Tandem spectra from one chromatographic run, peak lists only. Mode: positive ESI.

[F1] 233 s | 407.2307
405.2577 (100), 405.1885 (56), 393.2227 (39), 389.1883 (23), 375.2084 (33), 361.1970 (29),
327.1532 (21), 279.1528 (29), 265.1410 (26), 249.1427 (27), 235.1293 (27), 223.1321 (91),
155.1047 (24), 109.1004 (21)

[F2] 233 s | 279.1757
277.2146 (50), 277.1765 (87), 277.1386 (50), 236.1301 (40), 235.1331 (100), 233.1504 (61),
231.1392 (42), 203.1020 (45), 187.1075 (41), 163.1075 (46), 155.0878 (38), 123.0452 (49),
117.0710 (36), 107.0488 (59)

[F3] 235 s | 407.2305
405.2585 (100), 405.1850 (63), 404.2413 (28), 393.2204 (18), 391.2022 (19), 389.1930 (17),
363.1734 (18), 361.1966 (26), 361.1609 (20), 332.1521 (28), 319.1856 (26), 235.1293 (17),
223.1323 (18), 187.0733 (17)

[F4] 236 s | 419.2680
417.2220 (100), 401.2308 (8), 373.1971 (11), 371.1799 (11), 357.2394 (7), 356.1899 (12),
355.2204 (14), 333.1660 (11), 331.1514 (31), 291.2363 (7), 248.1364 (12), 247.1302 (24),
231.1564 (10), 201.1317 (8)

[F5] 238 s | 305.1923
303.2318 (23), 303.1548 (100), 263.0980 (11), 260.1753 (9), 253.1077 (9), 204.1528 (9),
191.1398 (9), 175.1467 (11), 169.1036 (10), 161.0724 (9), 145.0000 (10), 135.0778 (9),
135.0432 (9), 105.0644 (15)

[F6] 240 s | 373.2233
371.1851 (18), 319.2295 (49), 313.1724 (21), 292.1981 (24), 291.1952 (100), 289.1786 (27),
277.2145 (36), 273.1870 (39), 271.1672 (21), 249.1480 (32), 191.1390 (22), 163.1093 (23),
149.0946 (24), 119.0857 (20)

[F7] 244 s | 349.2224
347.1841 (100), 331.1953 (25), 305.1751 (35), 303.1560 (38), 289.1796 (25), 289.1423 (18),
273.1440 (61), 269.0721 (19), 263.1634 (24), 233.1534 (45), 179.0716 (24), 177.0510 (19),
147.0416 (17), 91.0545 (19)

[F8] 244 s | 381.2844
379.2430 (100), 361.2341 (9), 343.2325 (7), 316.1919 (7), 315.1960 (14), 297.1849 (12),
287.1965 (7), 251.1286 (8), 223.1270 (8), 185.0900 (6), 173.0900 (7), 151.0739 (11),
143.0855 (13), 133.0641 (11)

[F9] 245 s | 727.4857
433.2158 (2), 393.2266 (3), 391.2085 (2), 389.1916 (4), 379.2448 (3), 378.2348 (3),
377.2282 (19), 376.2158 (21), 375.2131 (100), 373.1958 (6), 359.2184 (3), 357.2026 (3),
347.1833 (3), 220.1056 (2)

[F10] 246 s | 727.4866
393.2213 (4), 389.1880 (1), 380.2447 (1), 379.2415 (5), 378.2307 (4), 377.2285 (18),
376.2155 (21), 375.2128 (100), 373.1977 (3), 359.2162 (2), 357.2012 (1), 347.1820 (2),
249.1427 (2), 233.1114 (1)

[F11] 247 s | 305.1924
303.2298 (100), 303.1565 (48), 289.1821 (20), 261.1478 (25), 257.1910 (37), 207.1350 (20),
173.1313 (32), 159.1206 (27), 147.1140 (37), 145.0996 (25), 133.1004 (37), 131.0828 (64),
119.0854 (38), 117.0688 (21)

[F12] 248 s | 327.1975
325.1974 (10), 312.1239 (8), 285.2754 (8), 263.1657 (17), 250.1485 (24), 249.1446 (100),
248.1374 (8), 247.1261 (16), 235.1673 (10), 224.1338 (11), 223.1292 (59), 195.0972 (11),
153.0500 (8), 137.0592 (8)

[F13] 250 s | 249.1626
247.1681 (16), 247.1324 (100), 221.1521 (12), 211.0764 (10), 203.1420 (14), 196.1123 (10),
185.1324 (15), 180.1091 (10), 163.1108 (22), 161.0982 (13), 127.0280 (10), 121.1036 (17),
119.0842 (15), 115.0408 (10)

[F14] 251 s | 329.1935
320.6866 (11), 299.1184 (15), 263.1601 (13), 249.1450 (100), 232.0372 (11), 225.0996 (11),
224.1416 (12), 223.1291 (52), 217.1632 (11), 211.0688 (11), 153.1264 (12), 149.1000 (10),
131.0904 (11), 123.1223 (14)

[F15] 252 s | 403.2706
401.2303 (100), 394.2146 (9), 359.2180 (13), 344.1946 (10), 338.1628 (10), 331.2238 (9),
331.1455 (10), 321.2355 (12), 271.1265 (14), 237.1484 (15), 223.1409 (10), 195.0833 (9),
179.0651 (9), 145.1087 (11)

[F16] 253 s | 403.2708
401.2274 (100), 387.1735 (10), 345.1797 (11), 331.1478 (11), 288.6917 (9), 276.1382 (9),
269.1330 (9), 267.1582 (10), 245.1832 (14), 217.1544 (12), 167.0752 (10), 135.1149 (9),
105.0715 (13), 97.1049 (11)

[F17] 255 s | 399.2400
397.2175 (100), 396.2347 (6), 355.2274 (5), 319.2226 (5), 293.1758 (5), 269.1462 (5),
253.1404 (7), 233.1177 (5), 231.1409 (5), 225.0997 (4), 223.1302 (16), 163.1096 (5),
149.0936 (4), 145.1007 (4)

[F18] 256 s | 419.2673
417.2228 (100), 403.2522 (28), 371.1888 (37), 359.2450 (26), 357.2411 (37), 333.1653 (40),
332.1537 (29), 331.1483 (30), 291.1189 (42), 263.1238 (23), 249.1441 (25), 247.1286 (33),
219.0975 (53), 205.1191 (27)

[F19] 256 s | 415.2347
413.2509 (51), 413.2067 (100), 369.1672 (61), 364.2669 (40), 359.2176 (55), 357.2305 (45),
355.2255 (51), 293.2542 (42), 279.1563 (49), 229.0822 (40), 223.1279 (66), 221.1120 (53),
219.0939 (40), 110.0337 (52)

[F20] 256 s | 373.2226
371.1780 (28), 329.1740 (49), 319.2244 (48), 291.1956 (100), 277.2135 (61), 273.1839 (40),
253.1755 (34), 249.1854 (40), 195.1326 (28), 175.1102 (32), 145.0987 (24), 143.0841 (27),
135.1159 (24), 93.0679 (24)

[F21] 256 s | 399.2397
397.2183 (100), 337.1539 (3), 319.2263 (4), 301.2090 (5), 223.1300 (6), 217.1282 (4),
186.0353 (4), 150.9917 (4), 144.0730 (4), 139.0362 (3), 133.0688 (4), 129.1339 (4),
121.0993 (4), 111.0807 (3)

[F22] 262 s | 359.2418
357.2035 (100), 343.1847 (24), 315.1983 (43), 313.1784 (31), 297.1852 (28), 294.2109 (26),
255.1833 (29), 247.1238 (24), 231.1322 (26), 206.1058 (25), 177.0877 (30), 167.0859 (40),
151.0848 (24), 93.0691 (24)

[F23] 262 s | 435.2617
433.2155 (100), 415.2103 (36), 373.1964 (30), 360.1445 (36), 347.1425 (55), 327.2384 (28),
297.1625 (28), 287.1582 (29), 275.1622 (29), 247.1376 (34), 235.1241 (44), 211.0953 (36),
197.0765 (37), 131.0816 (33)

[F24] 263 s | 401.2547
399.2582 (27), 399.2133 (100), 399.1660 (19), 361.0725 (18), 319.2300 (20), 301.1376 (20),
294.1926 (20), 289.1762 (18), 223.1309 (25), 189.0880 (21), 165.0894 (25), 154.0566 (16),
109.1007 (27), 104.0615 (17)

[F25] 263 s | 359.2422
357.1989 (56), 343.2247 (58), 339.2529 (53), 315.1948 (100), 299.1978 (56), 293.2107 (61),
275.2020 (46), 273.1885 (42), 255.1643 (61), 247.1272 (44), 233.1546 (50), 209.1178 (55),
185.0977 (50), 169.1015 (62)

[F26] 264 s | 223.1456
221.1504 (57), 204.9942 (28), 200.0977 (20), 195.1004 (45), 187.0304 (31), 179.1431 (31),
179.1048 (100), 177.1308 (28), 176.0835 (18), 151.1093 (35), 149.0957 (85), 135.1168 (27),
135.0795 (26), 133.0988 (28)

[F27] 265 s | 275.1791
273.1767 (39), 273.1432 (100), 267.9988 (19), 237.1614 (22), 171.1150 (28), 165.0880 (18),
145.0916 (17), 142.0799 (18), 139.0975 (19), 135.0833 (17), 131.0703 (17), 131.0277 (18),
107.0856 (18), 91.0548 (21)

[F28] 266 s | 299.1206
297.0863 (25), 282.0956 (10), 247.1303 (63), 224.1355 (14), 223.1325 (100), 195.1003 (21),
183.0347 (11), 181.0397 (16), 177.0900 (21), 167.0610 (11), 153.0469 (8), 149.0955 (10),
124.0487 (13), 121.1006 (9)

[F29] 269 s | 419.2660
417.2238 (100), 401.2293 (30), 371.1779 (16), 357.2355 (32), 343.1924 (12), 341.1718 (17),
331.1512 (26), 315.1549 (17), 293.1323 (14), 291.1168 (21), 287.1599 (23), 263.1259 (18),
233.1115 (20), 219.0973 (38)

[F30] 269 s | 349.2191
347.2168 (86), 347.1796 (59), 334.2057 (48), 333.2058 (100), 305.2095 (40), 303.1597 (37),
287.1635 (59), 273.1809 (37), 259.1693 (34), 201.0858 (69), 181.1205 (38), 177.0884 (39),
141.0580 (49), 133.0667 (39)

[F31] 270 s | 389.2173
387.2371 (53), 387.1815 (58), 373.2013 (45), 347.1826 (88), 345.1668 (68), 327.1601 (47),
318.1807 (69), 291.1576 (55), 277.1433 (63), 237.1032 (45), 233.1169 (88), 223.1300 (68),
149.0962 (63), 149.0202 (100)

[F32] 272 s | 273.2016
256.1761 (89), 255.1745 (100), 231.1401 (71), 227.1845 (89), 217.1257 (52), 201.1714 (53),
191.1432 (75), 187.1474 (70), 171.0603 (54), 165.0920 (50), 162.0645 (50), 135.0812 (48),
121.0629 (66), 103.0732 (48)

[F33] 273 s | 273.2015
271.1221 (69), 269.0685 (60), 255.1713 (67), 215.0546 (80), 188.0934 (48), 185.0961 (68),
173.1018 (57), 162.1008 (49), 157.1006 (81), 147.0798 (69), 133.1016 (100), 131.0847 (66),
131.0566 (51), 131.0228 (55)

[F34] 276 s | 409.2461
407.2676 (50), 407.2085 (64), 391.1560 (32), 375.2081 (49), 361.2380 (27), 337.2279 (30),
307.1861 (32), 289.1833 (29), 275.1631 (24), 223.1322 (100), 177.1230 (25), 177.0886 (27),
145.0659 (36), 131.0499 (29)

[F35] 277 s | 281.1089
279.1934 (100), 279.1564 (33), 263.1691 (20), 234.1633 (19), 233.1558 (80), 223.1344 (19),
217.1192 (16), 215.1393 (16), 203.1081 (15), 199.1325 (15), 193.1222 (29), 171.1179 (17),
161.1009 (12), 133.1024 (20)

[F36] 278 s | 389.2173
387.2521 (54), 387.1778 (57), 347.2162 (60), 346.1667 (50), 341.2158 (55), 318.1768 (78),
291.1557 (100), 289.1810 (55), 249.1430 (51), 239.1665 (49), 233.1564 (90), 223.1290 (50),
203.0671 (64), 193.1207 (67)

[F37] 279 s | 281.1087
279.1917 (100), 279.1574 (25), 235.1315 (72), 234.1546 (26), 233.1539 (78), 231.1237 (25),
223.1354 (50), 200.1758 (23), 197.1063 (26), 181.1235 (24), 153.0944 (30), 143.0853 (22),
107.0899 (28), 93.0713 (27)

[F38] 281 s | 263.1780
261.1294 (15), 243.0939 (7), 223.1315 (11), 216.0648 (23), 215.0643 (100), 187.0666 (10),
179.0672 (7), 177.0903 (24), 161.0986 (7), 150.0990 (13), 149.0949 (45), 135.0817 (9),
131.0833 (7), 105.0711 (8)

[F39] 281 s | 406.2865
404.2440 (100), 403.2495 (40), 387.2463 (24), 361.2293 (29), 346.2448 (28), 317.1339 (70),
307.1898 (30), 277.1757 (31), 261.1471 (29), 251.1028 (24), 234.1611 (27), 223.1301 (24),
201.1472 (24), 156.1114 (24)

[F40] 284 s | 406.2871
403.2414 (94), 388.2849 (45), 363.1816 (46), 359.2510 (62), 359.2191 (52), 345.1698 (48),
330.6646 (47), 305.1408 (48), 281.1868 (56), 273.1466 (87), 223.1306 (100), 201.1484 (46),
177.0862 (65), 107.0921 (51)

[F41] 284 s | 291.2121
289.2089 (41), 289.1741 (100), 273.2131 (62), 273.1900 (61), 257.1908 (36), 247.1673 (59),
245.1898 (56), 205.1199 (65), 161.0952 (36), 160.1331 (82), 159.1178 (36), 157.1002 (36),
143.0855 (41), 107.0511 (37)

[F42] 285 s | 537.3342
521.2979 (5), 377.2292 (5), 375.2020 (5), 372.2003 (4), 371.1962 (6), 349.1981 (5),
347.1808 (4), 308.1797 (5), 283.0889 (18), 282.0929 (12), 281.0907 (100), 267.0525 (4),
223.1292 (7), 216.1071 (4)

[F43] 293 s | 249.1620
247.1673 (100), 220.1181 (7), 205.1578 (8), 189.1272 (9), 187.1472 (9), 163.1487 (8),
163.1125 (8), 159.0779 (9), 145.1021 (7), 125.0940 (9), 118.0687 (6), 107.0819 (8),
95.0852 (12), 94.0782 (6)

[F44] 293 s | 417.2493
415.2076 (81), 399.2007 (48), 385.2272 (40), 381.1777 (51), 373.1921 (42), 331.1436 (100),
329.1311 (45), 327.1164 (46), 291.1161 (47), 289.1335 (69), 253.1034 (42), 245.1117 (43),
223.0884 (42), 193.1218 (45)

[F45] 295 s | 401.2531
399.2094 (73), 383.2172 (38), 356.1951 (33), 355.1867 (100), 328.1982 (26), 315.1596 (27),
274.1552 (26), 219.0973 (31), 210.1202 (42), 206.0640 (30), 205.1224 (26), 159.1172 (26),
149.0975 (36), 123.1209 (25)

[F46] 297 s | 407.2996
405.2579 (99), 405.2212 (100), 405.1922 (71), 317.1339 (35), 305.1573 (31), 277.1331 (31),
265.1392 (28), 223.1303 (52), 215.1406 (92), 165.0591 (38), 155.1070 (25), 149.0961 (28),
147.0789 (33), 127.0110 (25)

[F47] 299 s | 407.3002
405.2563 (100), 405.2209 (73), 405.1777 (29), 345.1945 (35), 317.1702 (37), 317.1313 (31),
309.1672 (28), 307.1271 (22), 305.1724 (21), 234.1601 (23), 223.1290 (42), 215.0466 (20),
188.9848 (22), 105.0733 (21)

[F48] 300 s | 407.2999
405.2596 (76), 405.2263 (100), 387.2146 (39), 375.1980 (37), 359.2233 (47), 309.1681 (47),
307.1903 (42), 293.1731 (45), 291.1468 (47), 234.1611 (49), 227.0369 (42), 223.1290 (86),
221.0542 (46), 147.0861 (37)

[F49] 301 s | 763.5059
395.2333 (6), 394.2272 (24), 393.2236 (100), 375.2120 (7), 359.2159 (8), 348.1850 (5),
347.1824 (20), 335.1836 (4), 333.2025 (8), 292.1571 (4), 291.1545 (24), 249.1426 (8),
223.1299 (25), 205.0821 (5)

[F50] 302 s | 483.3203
481.2838 (73), 466.2783 (59), 465.2781 (55), 424.6785 (59), 347.1847 (52), 322.1855 (48),
282.1915 (47), 257.1082 (51), 224.1437 (59), 223.1309 (91), 199.1105 (42), 191.1413 (100),
144.9628 (46), 141.9026 (42)

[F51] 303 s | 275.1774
273.1475 (75), 227.1066 (58), 213.0872 (57), 202.0812 (57), 195.1208 (54), 173.0972 (71),
169.1160 (57), 157.0979 (58), 157.0704 (63), 151.0146 (61), 149.1010 (60), 142.1213 (56),
129.0691 (64), 107.0475 (100)

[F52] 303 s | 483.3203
481.2718 (33), 481.2190 (39), 474.2749 (30), 389.2259 (32), 360.2234 (43), 359.2171 (64),
347.1822 (100), 327.2068 (31), 299.1261 (33), 295.1572 (29), 275.1626 (29), 249.1142 (30),
223.1328 (40), 207.1394 (30)

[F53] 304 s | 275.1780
273.1794 (73), 273.1435 (94), 235.1745 (40), 218.1746 (34), 215.0963 (35), 189.1627 (52),
159.0795 (41), 147.0837 (39), 145.1023 (35), 135.0799 (100), 131.0269 (53), 129.0215 (36),
121.1044 (39), 113.0989 (37)

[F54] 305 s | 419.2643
417.2237 (100), 371.1782 (68), 359.2129 (32), 357.2392 (31), 331.1458 (38), 315.1501 (39),
291.1200 (59), 287.1592 (45), 285.1414 (79), 277.1794 (29), 251.1536 (31), 219.0973 (39),
197.0491 (29), 167.0668 (48)

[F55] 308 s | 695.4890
693.4286 (4), 375.2137 (3), 364.2178 (2), 363.2115 (17), 362.2360 (16), 361.2337 (52),
360.2213 (27), 359.2182 (100), 358.2079 (3), 357.1989 (4), 341.2122 (3), 329.1704 (2),
301.1775 (5), 187.0707 (5)

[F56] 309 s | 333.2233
319.2248 (17), 317.2079 (16), 291.1952 (33), 289.1761 (100), 279.1944 (16), 273.1844 (26),
271.1705 (23), 247.1684 (17), 243.1745 (20), 163.0753 (16), 161.0959 (18), 137.0967 (21),
135.0800 (17), 119.0865 (18)

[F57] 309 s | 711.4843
377.2226 (5), 376.2161 (25), 375.2127 (100), 371.1818 (4), 363.2132 (10), 362.2351 (6),
361.2328 (24), 360.2202 (20), 359.2182 (70), 358.2107 (6), 357.2002 (8), 329.1714 (13),
223.1295 (4), 187.0722 (6)

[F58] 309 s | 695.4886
693.4349 (3), 411.2131 (2), 376.2204 (3), 375.2144 (7), 363.2135 (30), 362.2361 (14),
361.2332 (84), 360.2208 (35), 359.2183 (100), 358.2115 (3), 357.2109 (9), 329.1722 (5),
301.1807 (3), 275.1610 (3)

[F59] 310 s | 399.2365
397.1950 (45), 383.2243 (34), 381.2033 (38), 376.6998 (27), 362.2398 (33), 361.2349 (100),
275.2020 (34), 257.1867 (30), 234.1234 (23), 219.0990 (28), 203.1322 (21), 187.0803 (22),
158.1073 (29), 135.1345 (24)

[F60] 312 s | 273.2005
254.1526 (62), 245.1852 (67), 241.0800 (76), 217.1562 (87), 195.1168 (58), 187.1484 (82),
183.1156 (67), 167.1059 (69), 155.1065 (77), 145.0990 (100), 133.0583 (82), 130.0750 (95),
105.0699 (62), 59.9218 (70)

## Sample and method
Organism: Cyanobacteria
MS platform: maXis
Preparation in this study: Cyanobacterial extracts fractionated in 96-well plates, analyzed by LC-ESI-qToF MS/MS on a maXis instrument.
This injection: method: LC-ESI-qToF MS/MS, maXis
Project: Cyanobacteria
